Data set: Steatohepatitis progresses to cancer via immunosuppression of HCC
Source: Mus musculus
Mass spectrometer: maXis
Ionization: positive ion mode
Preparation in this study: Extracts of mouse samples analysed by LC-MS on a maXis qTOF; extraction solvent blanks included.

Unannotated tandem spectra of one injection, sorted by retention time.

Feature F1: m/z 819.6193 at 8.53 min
121.101 384; 184.079 290; 247.245 1532; 265.255 3938; 266.259 845; 283.266 548; 339.291 3062; 340.297 865; 357.302 10000; 358.306 2306; 359.311 382; 522.318 621; 522.829 313; 524.378 308

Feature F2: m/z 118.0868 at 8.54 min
117.058 330; 117.075 584; 117.960 1193; 118.087 10000

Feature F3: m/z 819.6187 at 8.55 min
135.117 615; 149.134 419; 247.244 1489; 265.255 5596; 266.259 681; 283.264 549; 339.291 3542; 340.293 613; 341.304 345; 357.302 10000; 358.304 2556; 522.320 245; 522.830 290; 524.373 347

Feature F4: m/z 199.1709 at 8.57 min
83.084 2952; 84.080 4917; 85.076 3442; 109.098 4099; 111.076 5244; 113.100 4917; 125.072 4099; 139.147 4590; 146.070 4590; 163.149 10000; 181.158 5410; 195.071 4263; 197.116 7378; 199.170 6724

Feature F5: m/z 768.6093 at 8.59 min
155.012 346; 184.074 223; 294.318 2123; 295.325 346; 312.329 823; 327.331 261; 425.309 553; 448.319 558; 450.331 317; 466.331 10000; 467.334 2708; 468.346 5771; 469.350 1324; 470.352 246

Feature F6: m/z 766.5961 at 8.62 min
155.013 211; 294.318 1912; 295.322 429; 312.328 676; 313.331 129; 392.295 187; 423.288 137; 448.321 432; 466.331 10000; 467.333 2291; 468.341 646; 469.346 152

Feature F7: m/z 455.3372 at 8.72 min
85.025 517; 115.038 442; 135.120 315; 159.055 360; 166.066 382; 237.115 315; 256.211 337; 313.275 1274; 371.269 292; 421.282 322; 435.390 337; 452.373 1852; 453.382 967; 455.337 10000

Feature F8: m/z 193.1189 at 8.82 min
100.989 2898; 107.050 2754; 120.080 3188; 131.002 2463; 135.047 10000; 149.130 4348; 152.086 3767; 175.100 2319; 176.068 3044; 193.120 8115

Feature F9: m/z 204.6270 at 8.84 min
84.086 652; 98.106 765; 109.101 1416; 123.116 623; 130.085 765; 131.003 2749; 134.997 708; 137.136 652; 149.013 4590; 167.025 2832; 171.992 652; 177.112 708; 193.121 10000; 202.128 1048

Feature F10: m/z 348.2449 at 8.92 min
81.070 2148; 137.134 1426; 149.010 1305; 219.215 1547; 220.221 1085; 237.220 2913; 294.191 1405; 311.191 3252; 311.267 3213; 313.260 944; 329.204 1847; 346.245 1124; 346.282 1185; 348.242 10000

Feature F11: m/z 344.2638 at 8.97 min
95.084 1655; 104.986 1007; 109.104 1007; 173.144 2374; 237.222 1223; 240.273 2123; 241.268 1367; 245.235 1295; 280.232 2230; 283.263 1151; 342.246 1763; 342.313 3201; 342.738 1187; 344.260 10000

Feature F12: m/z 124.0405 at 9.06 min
80.050 436; 124.041 10000

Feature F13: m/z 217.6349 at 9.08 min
81.071 1666; 105.072 797; 119.060 797; 131.001 1860; 149.014 8359; 149.137 797; 167.022 4517; 186.038 724; 192.127 991; 197.120 4639; 198.122 1305; 200.967 918; 206.128 10000; 207.135 1160

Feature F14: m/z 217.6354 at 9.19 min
81.072 1014; 83.086 359; 93.070 630; 95.086 420; 97.099 396; 107.083 606; 109.068 396; 131.003 3931; 134.997 408; 149.014 3276; 163.148 989; 167.024 3066; 197.121 5132; 206.127 10000

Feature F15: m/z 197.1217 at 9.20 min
81.069 839; 95.085 1876; 98.979 949; 109.098 795; 131.002 4614; 133.101 905; 135.118 949; 139.115 1082; 148.984 839; 149.012 10000; 150.019 795; 167.023 5605; 175.152 1082; 197.119 5938

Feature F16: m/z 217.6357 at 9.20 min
81.069 396; 95.085 388; 98.979 445; 109.101 363; 131.003 1748; 135.113 338; 149.015 2795; 153.004 404; 167.024 1641; 197.123 10000; 198.124 453; 206.127 8662; 207.131 792; 215.133 412

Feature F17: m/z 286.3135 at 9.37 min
85.099 343; 97.096 997; 99.119 810; 109.103 748; 145.068 997; 149.134 779; 239.064 436; 245.104 467; 268.266 498; 284.309 561; 286.312 10000

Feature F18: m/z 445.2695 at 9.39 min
85.026 529; 133.097 389; 136.076 1400; 165.055 948; 182.084 3142; 183.047 793; 265.261 397; 409.313 576; 425.308 552; 429.325 544; 442.392 1929; 443.310 1042; 443.398 443; 445.270 10000

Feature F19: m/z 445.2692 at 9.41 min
98.983 448; 123.040 376; 136.075 2122; 159.119 376; 165.055 1105; 182.083 2834; 183.043 696; 339.286 552; 409.310 376; 425.312 440; 442.386 480; 443.332 801; 443.401 632; 445.268 10000

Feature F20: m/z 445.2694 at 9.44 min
135.116 884; 136.078 1243; 165.059 718; 182.089 864; 205.029 592; 337.272 689; 339.294 660; 426.303 602; 427.353 553; 442.403 757; 443.273 641; 443.317 1252; 443.394 1213; 445.273 10000

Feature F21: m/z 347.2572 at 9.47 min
173.092 154; 189.136 196; 208.157 206; 213.025 160; 219.191 216; 239.241 417; 300.181 196; 313.280 1055; 327.263 160; 329.289 283; 330.217 170; 331.289 443; 345.243 360; 347.259 10000

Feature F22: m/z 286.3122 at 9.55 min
83.086 859; 111.004 803; 115.047 914; 130.073 582; 131.084 637; 160.078 582; 167.998 665; 177.006 776; 189.164 665; 193.067 499; 195.075 748; 245.145 859; 267.208 776; 286.310 10000

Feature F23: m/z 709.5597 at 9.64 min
184.077 109; 353.269 10000; 354.273 1912; 355.275 214; 376.284 241; 377.270 505; 379.285 9248; 380.288 1593; 381.291 290; 383.168 169; 706.495 114; 707.506 107

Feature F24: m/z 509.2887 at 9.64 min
86.095 333; 142.027 323; 155.013 333; 221.153 375; 231.148 370; 251.203 354; 331.218 524; 369.352 455; 489.363 338; 491.387 439; 506.358 931; 507.289 344; 507.361 756; 509.288 10000

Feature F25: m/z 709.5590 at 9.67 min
353.268 10000; 354.271 2141; 355.276 267; 363.269 390; 363.768 184; 376.274 108; 379.283 8398; 380.287 1721; 381.290 298; 528.407 174; 528.910 144; 541.413 120; 541.917 153

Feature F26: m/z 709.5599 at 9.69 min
353.268 10000; 354.271 2045; 355.274 230; 363.269 175; 363.771 133; 379.284 8247; 380.287 1989; 381.291 235; 528.402 124; 541.414 130; 541.916 101

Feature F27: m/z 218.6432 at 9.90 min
81.070 1600; 98.976 1050; 104.976 1250; 115.038 1050; 131.003 7202; 133.000 1050; 149.016 4451; 167.025 6299; 190.041 1851; 198.129 1700; 207.132 10000; 208.137 1350; 216.137 2000; 217.101 1899

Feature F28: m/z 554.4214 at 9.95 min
159.103 4590; 244.151 1775; 295.095 555; 321.216 385; 339.225 2261; 340.228 681; 357.233 1064; 376.276 10000; 376.777 4836; 377.275 1042; 395.251 371; 535.335 473; 551.389 375; 554.423 2146

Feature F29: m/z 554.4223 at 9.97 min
159.103 3213; 160.108 526; 207.136 652; 244.151 1466; 295.092 445; 321.210 511; 339.223 2134; 340.227 457; 357.235 461; 376.275 10000; 376.781 4431; 377.278 1285; 378.278 396; 554.420 2069

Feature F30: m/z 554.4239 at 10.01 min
159.102 2747; 207.135 729; 244.151 3157; 321.209 613; 339.222 1404; 340.223 583; 357.237 674; 376.276 10000; 376.777 3452; 377.279 1214; 535.340 668; 551.399 570; 552.396 895; 554.421 2747

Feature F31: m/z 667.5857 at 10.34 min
337.270 205; 339.289 1832; 340.291 313; 351.289 10000; 352.293 2021; 353.297 166; 665.487 159

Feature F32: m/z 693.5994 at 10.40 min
351.289 10000; 352.293 1974; 353.295 248; 363.288 1041; 364.290 240; 365.305 4551; 366.307 1096; 690.504 213; 691.506 379

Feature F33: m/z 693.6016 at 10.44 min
184.074 330; 215.140 217; 351.289 10000; 352.251 165; 352.292 1543; 353.288 189; 363.289 1493; 364.293 420; 365.306 5391; 366.312 1160; 367.315 217; 690.504 668; 691.419 327; 691.512 1901

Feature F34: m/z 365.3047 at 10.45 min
363.289 3638; 365.305 10000

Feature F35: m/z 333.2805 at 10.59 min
81.069 1343; 95.082 959; 105.073 935; 135.117 959; 163.151 1199; 165.131 815; 175.151 1247; 179.148 1247; 207.139 792; 208.128 1031; 249.191 1055; 263.203 1127; 331.258 767; 333.283 10000

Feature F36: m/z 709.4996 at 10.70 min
184.077 580; 185.075 641; 340.319 1045; 349.273 1382; 353.304 1299; 381.302 1056; 429.260 741; 431.277 10000; 432.281 2272; 449.286 691; 706.526 1188; 707.473 1023; 707.486 1083; 709.501 8149

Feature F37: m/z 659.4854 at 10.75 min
74.955 203; 251.203 208; 265.204 185; 366.249 331; 372.136 256; 551.334 327; 559.476 331; 639.470 336; 641.480 367; 642.481 181; 656.481 919; 657.360 384; 657.464 4155; 659.484 10000

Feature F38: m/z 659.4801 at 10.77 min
121.103 336; 184.076 302; 191.145 315; 279.231 302; 337.282 349; 345.235 295; 495.267 576; 621.468 349; 639.463 363; 640.461 514; 641.476 754; 656.480 1282; 657.470 6265; 659.486 10000

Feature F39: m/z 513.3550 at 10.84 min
242.184 364; 269.180 431; 279.238 402; 290.183 555; 348.250 354; 412.371 498; 477.388 364; 493.392 871; 495.350 373; 509.531 431; 510.453 2039; 511.341 928; 511.455 1024; 513.355 10000

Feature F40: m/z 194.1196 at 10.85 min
126.974 868; 135.046 3140; 152.080 1488; 153.061 703; 170.957 1074; 194.122 10000

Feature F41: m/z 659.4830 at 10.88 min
140.059 370; 184.075 328; 251.046 336; 345.249 378; 367.290 328; 445.421 370; 640.465 429; 641.479 858; 656.453 1329; 656.542 395; 657.343 622; 657.467 5591; 657.494 5015; 659.489 10000

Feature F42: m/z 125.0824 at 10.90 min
85.042 1308; 125.086 10000

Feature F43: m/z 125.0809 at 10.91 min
115.966 10000

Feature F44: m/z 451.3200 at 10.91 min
98.984 2979; 155.011 6240; 161.132 652; 183.044 10000; 184.051 624; 249.258 638; 325.312 979; 356.253 667; 359.266 624; 413.346 1050; 449.286 652; 449.350 894; 449.380 922; 451.318 3560

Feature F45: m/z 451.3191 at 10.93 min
85.099 587; 97.103 1194; 98.984 1555; 127.015 782; 143.089 422; 155.011 3264; 183.043 10000; 201.051 443; 249.260 1092; 325.312 1669; 448.318 556; 449.301 896; 449.362 1360; 451.320 3130

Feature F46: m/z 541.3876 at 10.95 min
134.065 339; 184.076 359; 191.113 389; 234.123 389; 262.156 708; 305.154 369; 308.326 409; 425.311 369; 526.400 349; 538.367 568; 538.425 598; 539.282 389; 539.372 3379; 541.388 10000

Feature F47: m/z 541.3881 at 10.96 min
161.131 399; 180.038 295; 205.198 416; 294.114 381; 300.299 321; 308.337 303; 318.213 459; 331.249 390; 345.239 329; 503.419 364; 505.440 424; 523.367 442; 539.376 3569; 541.387 10000

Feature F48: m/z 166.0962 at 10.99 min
84.958 4307; 102.969 2922; 120.080 10000; 120.985 3845; 124.078 2615; 125.084 3691; 126.079 2000; 148.095 5693; 150.091 4614; 151.009 3230; 151.102 4922

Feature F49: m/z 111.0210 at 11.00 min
79.024 1241; 88.005 3518; 89.003 2207; 96.993 2966; 97.009 10000; 98.005 1931; 99.005 1931; 100.011 7036; 101.013 5034; 106.013 6968; 107.015 2413; 107.131 1241; 107.905 1517; 109.020 4622

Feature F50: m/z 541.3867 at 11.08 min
133.104 479; 143.108 324; 177.090 425; 262.154 571; 277.216 494; 282.276 440; 291.202 348; 460.277 355; 503.406 348; 522.451 525; 523.412 363; 538.407 463; 539.371 1885; 541.388 10000

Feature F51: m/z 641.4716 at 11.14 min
131.090 368; 159.114 409; 302.226 384; 303.169 400; 308.271 376; 315.177 409; 331.261 490; 346.250 392; 363.256 376; 625.460 433; 638.448 703; 639.365 564; 639.465 3506; 641.476 10000

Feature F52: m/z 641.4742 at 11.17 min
81.069 318; 124.040 260; 133.102 424; 189.111 276; 279.243 461; 603.500 467; 621.494 302; 623.466 323; 625.492 308; 638.445 515; 638.504 409; 639.384 271; 639.466 3030; 641.474 10000

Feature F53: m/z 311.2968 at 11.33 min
83.089 6731; 94.025 7502; 113.134 6538; 127.147 6538; 137.138 7309; 183.231 7116; 265.253 7116; 270.280 8851; 271.279 8851; 275.277 7887; 294.287 6731; 309.128 6731; 309.315 6924; 311.293 10000

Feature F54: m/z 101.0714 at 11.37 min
100.075 1464; 101.070 10000

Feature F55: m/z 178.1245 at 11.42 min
110.074 440; 119.062 1040; 137.084 640; 178.127 10000

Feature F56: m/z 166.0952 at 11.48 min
120.082 8994; 124.089 10000; 151.008 1005; 166.097 6553

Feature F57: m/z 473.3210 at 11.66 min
162.169 630; 183.045 473; 249.071 6191; 305.129 1476; 306.139 1089; 357.204 559; 361.140 645; 361.192 8667; 362.198 3022; 412.229 530; 417.261 5000; 418.259 1476; 471.345 3997; 473.315 10000

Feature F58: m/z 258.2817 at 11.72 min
85.101 973; 182.156 584; 211.099 1129; 251.913 623; 258.281 10000

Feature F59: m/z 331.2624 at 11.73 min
121.101 903; 135.123 1104; 167.060 870; 171.108 870; 208.127 836; 237.193 836; 243.772 803; 245.133 1070; 267.270 836; 279.249 1104; 303.154 1003; 309.700 803; 329.162 1137; 331.260 10000

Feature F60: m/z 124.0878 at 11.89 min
123.053 160; 123.094 1680; 123.966 125; 124.040 5952; 124.088 10000

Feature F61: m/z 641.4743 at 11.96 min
123.118 159; 219.138 152; 275.130 159; 275.166 188; 279.233 175; 307.257 217; 317.220 233; 341.210 149; 503.420 162; 603.486 207; 638.456 201; 638.528 214; 639.459 1440; 641.474 10000

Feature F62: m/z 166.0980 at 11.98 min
83.053 1465; 84.041 679; 120.083 2537; 124.077 893; 125.071 1357; 166.095 10000

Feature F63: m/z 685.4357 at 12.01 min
86.095 454; 161.137 434; 184.075 3308; 221.094 365; 225.047 405; 279.231 711; 297.084 434; 331.269 573; 345.289 375; 440.208 513; 665.490 543; 682.494 632; 683.512 3030; 685.440 10000

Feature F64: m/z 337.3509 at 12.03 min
79.054 702; 81.057 553; 97.101 532; 98.993 702; 99.077 553; 129.988 638; 137.094 532; 249.258 596; 267.271 787; 270.326 553; 317.305 1042; 322.109 766; 335.309 723; 337.347 10000

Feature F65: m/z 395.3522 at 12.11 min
99.081 231; 110.068 243; 163.154 370; 193.198 254; 253.155 289; 273.199 289; 282.255 335; 293.182 393; 295.137 266; 337.233 289; 337.299 289; 347.295 277; 362.138 324; 395.355 10000

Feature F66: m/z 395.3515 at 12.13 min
82.064 591; 83.011 672; 147.121 753; 202.160 887; 223.174 726; 243.220 565; 263.035 672; 271.172 995; 305.142 538; 336.889 753; 354.379 565; 367.202 565; 389.272 645; 395.352 10000

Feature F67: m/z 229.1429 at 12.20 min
93.051 859; 142.993 721; 150.065 550; 186.978 1065; 187.104 584; 187.982 721; 227.125 481; 229.141 10000

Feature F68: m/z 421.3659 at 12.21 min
81.070 682; 106.062 795; 121.083 597; 134.982 966; 167.075 710; 204.190 625; 234.184 767; 252.099 739; 323.183 909; 337.166 625; 401.266 938; 409.343 966; 419.351 1278; 421.365 10000

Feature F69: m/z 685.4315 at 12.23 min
137.100 441; 177.135 732; 184.076 2798; 221.195 581; 233.175 499; 279.241 697; 280.241 441; 353.248 685; 369.287 453; 541.371 488; 682.509 1115; 683.439 952; 683.491 1440; 685.437 10000

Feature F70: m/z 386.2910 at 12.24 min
91.051 669; 106.045 1907; 106.066 10000; 107.068 2842; 190.135 836; 201.062 502; 291.095 1505; 352.308 502; 368.254 870; 368.341 803; 368.396 468; 384.228 769; 384.276 1639; 386.295 2107

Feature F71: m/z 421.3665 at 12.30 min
85.093 446; 127.150 548; 183.034 324; 184.075 426; 211.136 487; 340.225 446; 349.302 487; 360.221 527; 379.208 385; 383.333 365; 403.398 365; 419.428 548; 421.369 10000

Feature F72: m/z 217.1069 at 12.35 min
86.091 405; 123.099 498; 159.068 779; 172.084 529; 217.105 10000

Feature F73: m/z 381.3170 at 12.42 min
107.086 664; 127.113 624; 173.099 745; 189.168 523; 195.118 624; 214.135 1147; 221.193 624; 223.210 583; 241.163 1107; 253.228 483; 255.175 543; 261.192 765; 379.328 523; 381.315 10000

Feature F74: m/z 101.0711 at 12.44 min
98.006 778; 101.071 10000

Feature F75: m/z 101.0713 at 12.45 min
100.077 2524; 100.118 1287; 101.015 728; 101.072 10000

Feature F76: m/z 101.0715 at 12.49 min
98.005 495; 101.071 10000

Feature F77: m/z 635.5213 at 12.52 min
119.085 6128; 123.117 4297; 173.132 3787; 279.231 6211; 355.264 3787; 507.462 3064; 525.475 10000; 526.467 5063; 543.481 8384; 545.477 3235; 617.517 2979; 633.429 3447; 633.492 5317; 635.513 10000

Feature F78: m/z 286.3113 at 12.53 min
192.875 1229; 217.101 763; 224.026 551; 243.055 1398; 246.909 805; 268.313 805; 286.312 10000

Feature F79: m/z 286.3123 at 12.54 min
83.085 745; 85.102 697; 100.076 529; 118.965 337; 202.127 673; 208.886 457; 259.158 361; 262.893 745; 279.903 553; 286.310 10000

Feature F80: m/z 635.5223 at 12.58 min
95.086 2776; 135.082 2418; 279.241 2358; 355.267 7192; 356.272 3462; 507.462 2478; 525.467 6987; 526.475 3552; 543.476 9941; 544.484 2239; 617.518 3762; 632.512 3164; 633.501 7822; 635.519 10000

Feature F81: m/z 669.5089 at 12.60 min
95.084 370; 177.160 329; 245.157 294; 279.253 294; 347.259 497; 355.267 1923; 536.451 273; 569.420 434; 633.505 504; 653.499 448; 666.499 392; 666.725 322; 667.489 1594; 669.505 10000

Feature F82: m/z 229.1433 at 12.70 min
146.072 397; 149.072 567; 163.966 453; 174.992 822; 186.981 680; 188.099 1020; 189.117 822; 211.125 1530; 212.122 482; 229.145 10000

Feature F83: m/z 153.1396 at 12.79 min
95.049 870; 109.079 616; 110.078 1123; 124.070 652; 136.088 724; 153.142 10000

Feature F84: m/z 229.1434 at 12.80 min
92.050 673; 125.074 609; 125.101 769; 142.993 1025; 148.083 1025; 171.092 577; 201.098 897; 229.144 10000

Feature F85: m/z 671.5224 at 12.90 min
123.121 353; 132.101 285; 135.119 188; 194.136 216; 263.164 216; 302.166 216; 325.270 222; 347.257 564; 348.260 262; 364.264 461; 389.268 313; 668.502 325; 669.508 3252; 671.522 10000

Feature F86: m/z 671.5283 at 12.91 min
207.135 331; 263.163 555; 304.235 297; 307.201 319; 316.727 308; 347.250 280; 364.258 353; 371.256 325; 668.490 684; 668.552 308; 669.410 426; 669.506 5518; 669.590 258; 671.524 10000

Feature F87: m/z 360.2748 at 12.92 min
147.029 268; 164.054 192; 172.109 209; 184.062 151; 287.116 159; 301.074 126; 306.335 226; 327.221 201; 336.711 209; 340.237 159; 341.206 268; 357.290 142; 360.275 10000

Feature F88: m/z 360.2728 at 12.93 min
116.977 240; 123.026 312; 123.115 312; 130.066 384; 135.119 312; 147.038 336; 174.161 420; 199.169 288; 245.187 384; 256.221 396; 261.974 336; 306.150 264; 352.949 396; 360.275 10000

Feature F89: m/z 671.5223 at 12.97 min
113.062 320; 211.151 294; 212.147 285; 305.209 294; 306.201 276; 347.295 276; 363.255 347; 364.268 579; 385.238 320; 485.391 330; 668.496 418; 669.399 552; 669.508 5532; 671.521 10000

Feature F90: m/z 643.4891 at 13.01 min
125.138 612; 294.241 1007; 335.214 803; 338.265 544; 345.226 748; 363.253 2150; 364.253 1007; 536.456 585; 605.451 776; 623.418 735; 623.460 653; 641.469 3198; 641.516 1782; 643.489 10000

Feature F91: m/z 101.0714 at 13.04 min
100.076 1229; 100.109 615; 100.512 1537; 101.072 10000
